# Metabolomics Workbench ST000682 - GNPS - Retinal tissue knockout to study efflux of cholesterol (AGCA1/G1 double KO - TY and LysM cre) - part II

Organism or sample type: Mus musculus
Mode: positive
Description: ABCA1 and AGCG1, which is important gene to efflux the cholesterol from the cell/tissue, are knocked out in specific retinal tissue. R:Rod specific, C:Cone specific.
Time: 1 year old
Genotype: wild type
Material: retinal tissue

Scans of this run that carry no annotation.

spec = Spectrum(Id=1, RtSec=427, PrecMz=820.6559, ions={184.074: 130, 679.569: 143, 755.496: 44, 762.603: 999, 784.586: 22, 785.590: 63, 798.545: 185})

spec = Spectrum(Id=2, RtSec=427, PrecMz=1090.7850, ions={184.074: 145, 679.564: 238, 762.604: 999, 820.617: 423, 1090.784: 446})

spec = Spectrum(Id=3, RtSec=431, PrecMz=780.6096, ions={339.290: 23, 579.535: 215, 637.553: 76, 638.560: 111, 639.565: 999, 728.560: 97})

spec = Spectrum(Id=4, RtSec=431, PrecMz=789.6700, ions={86.097: 33, 125.000: 79, 184.073: 999, 184.857: 63, 184.963: 53, 185.075: 385, 505.349: 24, 524.373: 40, 525.376: 58, 606.554: 35, 639.566: 29, 780.586: 34, 787.107: 249})

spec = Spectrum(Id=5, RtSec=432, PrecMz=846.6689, ions={184.074: 116, 655.565: 27, 788.617: 999, 792.627: 34, 796.611: 48, 846.672: 246})

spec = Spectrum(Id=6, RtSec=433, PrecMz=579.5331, ions={143.016: 283, 161.027: 34, 253.256: 24, 301.140: 44, 329.215: 415, 347.227: 30, 515.413: 999, 532.442: 164, 579.535: 804})

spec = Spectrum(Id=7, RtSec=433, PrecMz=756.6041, ions={215.144: 99, 223.053: 325, 241.061: 96, 243.171: 51, 271.205: 244, 279.115: 999, 287.022: 52, 292.302: 38, 297.127: 163, 305.031: 90, 335.175: 145, 337.272: 61, 339.290: 172, 343.091: 160, 361.094: 122, 362.282: 82, 363.279: 61, 364.292: 71, 365.290: 52, 381.061: 41, 393.301: 53, 395.308: 61, 417.153: 91, 437.126: 58, 493.195: 152, 549.240: 42, 549.278: 37, 576.558: 52, 576.586: 42, 605.317: 910, 613.556: 67, 614.557: 82, 615.556: 925, 641.521: 39, 658.541: 183, 738.620: 185})

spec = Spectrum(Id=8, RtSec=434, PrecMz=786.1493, ions={184.074: 615, 185.076: 52, 223.053: 50, 271.202: 29, 279.115: 162, 292.301: 24, 297.124: 31, 335.176: 29, 339.289: 30, 343.087: 35, 361.097: 25, 361.276: 21, 362.279: 51, 363.280: 51, 364.279: 35, 394.301: 26, 395.300: 29, 576.570: 26, 605.316: 232, 613.557: 38, 614.556: 48, 615.560: 410, 658.534: 46, 738.627: 31, 738.653: 31, 756.571: 999, 768.651: 42})

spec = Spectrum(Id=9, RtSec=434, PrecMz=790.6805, ions={125.000: 32, 184.073: 999, 185.076: 445, 186.077: 220, 756.578: 29, 786.649: 46, 788.106: 119})

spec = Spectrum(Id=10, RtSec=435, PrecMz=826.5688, ions={184.074: 146, 606.556: 39, 628.537: 98, 752.527: 168, 767.497: 54, 811.622: 999, 826.577: 453})

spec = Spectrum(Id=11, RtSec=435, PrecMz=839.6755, ions={184.073: 693, 185.075: 94, 361.275: 59, 392.295: 36, 611.534: 26, 628.537: 43, 654.550: 51, 752.554: 303, 766.505: 26, 767.502: 153, 811.610: 754, 826.578: 999, 836.956: 26})

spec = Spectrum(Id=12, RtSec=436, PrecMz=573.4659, ions={59.063: 314, 149.023: 837, 205.088: 36, 209.079: 27, 279.158: 65, 537.335: 100, 537.349: 31, 537.395: 999, 537.630: 35, 573.465: 259})

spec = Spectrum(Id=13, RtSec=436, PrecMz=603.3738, ions={88.114: 31, 89.115: 20, 149.024: 480, 191.065: 21, 535.680: 42, 537.352: 215, 537.398: 999, 537.444: 69, 537.610: 21, 573.447: 140, 573.478: 294})

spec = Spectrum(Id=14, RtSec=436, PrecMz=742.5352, ions={579.536: 94, 580.540: 999, 601.518: 26, 699.497: 23, 721.560: 280, 742.539: 341})

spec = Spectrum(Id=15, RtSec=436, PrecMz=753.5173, ions={203.179: 53, 269.227: 41, 294.315: 63, 307.300: 56, 308.303: 21, 361.275: 999, 362.278: 623, 392.294: 639, 393.297: 353, 466.330: 29, 484.281: 82, 485.284: 67, 611.543: 176, 612.544: 407, 734.552: 27, 735.550: 59, 751.161: 31})

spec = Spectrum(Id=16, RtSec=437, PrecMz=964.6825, ions={184.074: 321, 814.636: 679, 964.684: 999})

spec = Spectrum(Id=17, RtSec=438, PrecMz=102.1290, ions={58.068: 29, 60.048: 975, 60.084: 312, 102.130: 999})

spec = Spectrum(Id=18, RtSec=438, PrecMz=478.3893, ions={88.113: 572, 279.097: 22, 301.133: 31, 337.203: 63, 337.223: 31, 366.264: 174, 411.953: 23, 413.269: 999, 413.310: 23, 461.297: 36, 478.393: 154})

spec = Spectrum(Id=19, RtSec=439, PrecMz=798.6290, ions={184.074: 127, 385.276: 80, 392.295: 29, 605.551: 58, 635.540: 27, 655.567: 76, 656.572: 126, 657.573: 999, 758.576: 22, 776.613: 728})

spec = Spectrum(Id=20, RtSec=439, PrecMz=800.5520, ions={184.074: 78, 655.566: 80, 656.565: 147, 657.574: 999, 659.577: 36, 776.610: 208, 798.596: 820})

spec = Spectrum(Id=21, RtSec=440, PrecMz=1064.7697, ions={184.074: 68, 655.570: 32, 656.576: 21, 657.574: 164, 677.547: 125, 760.588: 133, 775.526: 82, 776.615: 39, 798.595: 189, 800.567: 120, 800.658: 109, 818.572: 999, 1064.769: 603})

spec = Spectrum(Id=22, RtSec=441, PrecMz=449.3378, ions={59.063: 207, 149.024: 999, 167.033: 87, 279.161: 55, 301.143: 103, 391.287: 190, 449.338: 70})

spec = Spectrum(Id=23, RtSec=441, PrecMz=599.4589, ions={252.269: 116, 264.269: 999, 282.280: 155, 284.295: 23, 518.533: 20, 530.531: 62, 548.540: 405, 566.546: 30, 599.463: 20})

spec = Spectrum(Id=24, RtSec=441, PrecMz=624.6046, ions={59.063: 233, 252.270: 14, 264.269: 163, 282.280: 23, 487.331: 6, 518.526: 8, 530.528: 19, 548.542: 148, 566.548: 20, 599.461: 11, 624.604: 999})

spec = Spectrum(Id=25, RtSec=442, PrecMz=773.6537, ions={184.073: 392, 264.268: 26, 548.541: 90, 624.605: 999, 631.562: 66, 632.569: 926, 744.584: 282})

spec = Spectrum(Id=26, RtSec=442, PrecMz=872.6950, ions={184.073: 268, 805.593: 50, 805.681: 999, 814.634: 179})

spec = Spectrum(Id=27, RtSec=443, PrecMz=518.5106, ions={89.061: 164, 129.049: 23, 133.086: 79, 151.095: 999, 159.066: 124, 319.287: 61, 383.207: 54})

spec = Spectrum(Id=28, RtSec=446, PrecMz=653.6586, ions={88.113: 122, 131.087: 22, 239.243: 24, 257.249: 25, 285.243: 33, 293.219: 24, 301.141: 430, 311.259: 375, 313.275: 533, 339.287: 27, 385.265: 38, 548.524: 24, 549.493: 679, 567.500: 36, 567.524: 35, 579.296: 62, 579.540: 125, 584.383: 32, 584.529: 264, 641.423: 36, 641.509: 999, 641.581: 35, 641.603: 22, 653.653: 251})

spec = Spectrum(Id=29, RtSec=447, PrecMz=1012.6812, ions={184.073: 54, 631.568: 41, 772.613: 191, 953.603: 26, 990.699: 999, 1012.682: 276})

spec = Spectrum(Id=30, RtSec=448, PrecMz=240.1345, ions={58.067: 62, 59.057: 83, 85.038: 441, 127.087: 999, 128.051: 91, 139.119: 63, 198.089: 114, 240.138: 557})

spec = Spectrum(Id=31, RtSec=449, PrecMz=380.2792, ions={60.084: 46, 102.128: 999, 149.023: 583, 251.051: 27, 279.090: 32, 279.159: 53, 317.114: 23, 337.214: 162, 380.280: 32})

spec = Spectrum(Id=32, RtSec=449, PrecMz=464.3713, ions={57.070: 22, 74.098: 309, 102.137: 22, 149.024: 999, 191.073: 89, 279.099: 96, 279.159: 66, 279.174: 36, 297.190: 25, 317.116: 77, 317.130: 38, 317.182: 77, 337.132: 53, 337.177: 53, 337.208: 427, 337.256: 26, 341.766: 53, 380.232: 21, 380.283: 366, 464.371: 46})

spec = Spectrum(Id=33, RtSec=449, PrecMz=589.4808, ions={59.064: 61, 149.023: 411, 149.043: 20, 171.136: 36, 195.107: 23, 195.121: 23, 205.083: 43, 209.071: 32, 215.128: 16, 254.153: 35, 279.084: 27, 279.094: 27, 279.161: 18, 279.171: 27, 317.104: 10, 337.096: 20, 337.136: 80, 337.217: 179, 337.335: 10, 380.261: 144, 380.287: 74, 464.257: 12, 464.289: 106, 464.391: 148, 464.492: 106, 589.487: 999})

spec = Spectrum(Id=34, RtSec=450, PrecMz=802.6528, ions={184.074: 325, 639.496: 59, 742.502: 70, 748.525: 39, 748.624: 999})

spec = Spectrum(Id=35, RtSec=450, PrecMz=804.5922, ions={184.074: 202, 364.263: 20, 385.277: 43, 392.293: 91, 413.305: 189, 414.273: 38, 639.495: 25, 663.571: 49, 742.508: 185, 744.503: 23, 746.512: 43, 746.603: 29, 748.522: 124, 748.625: 928, 759.527: 42, 802.531: 53, 802.632: 991, 804.598: 999})

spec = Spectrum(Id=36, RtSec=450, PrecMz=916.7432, ions={184.073: 178, 309.278: 56, 392.296: 20, 413.306: 57, 655.568: 149, 742.515: 34, 748.527: 35, 748.626: 161, 802.562: 40, 802.630: 216, 804.600: 367, 840.650: 999, 916.748: 385})

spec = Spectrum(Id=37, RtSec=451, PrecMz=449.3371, ions={59.063: 999, 149.024: 235, 279.101: 34, 366.265: 99, 449.338: 226})

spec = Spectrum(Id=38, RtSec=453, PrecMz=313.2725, ions={59.064: 60, 65.040: 51, 91.056: 622, 95.083: 61, 149.024: 999, 205.084: 236, 209.174: 23})

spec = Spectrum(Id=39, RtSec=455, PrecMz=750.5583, ions={88.113: 104, 495.265: 13, 551.326: 17, 607.393: 16, 663.452: 20, 683.503: 8, 685.440: 188, 726.545: 46, 748.175: 12, 750.561: 999})

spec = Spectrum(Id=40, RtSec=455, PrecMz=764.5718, ions={102.128: 134, 184.074: 169, 579.532: 56, 663.450: 69, 750.564: 340, 762.604: 865, 764.578: 999})
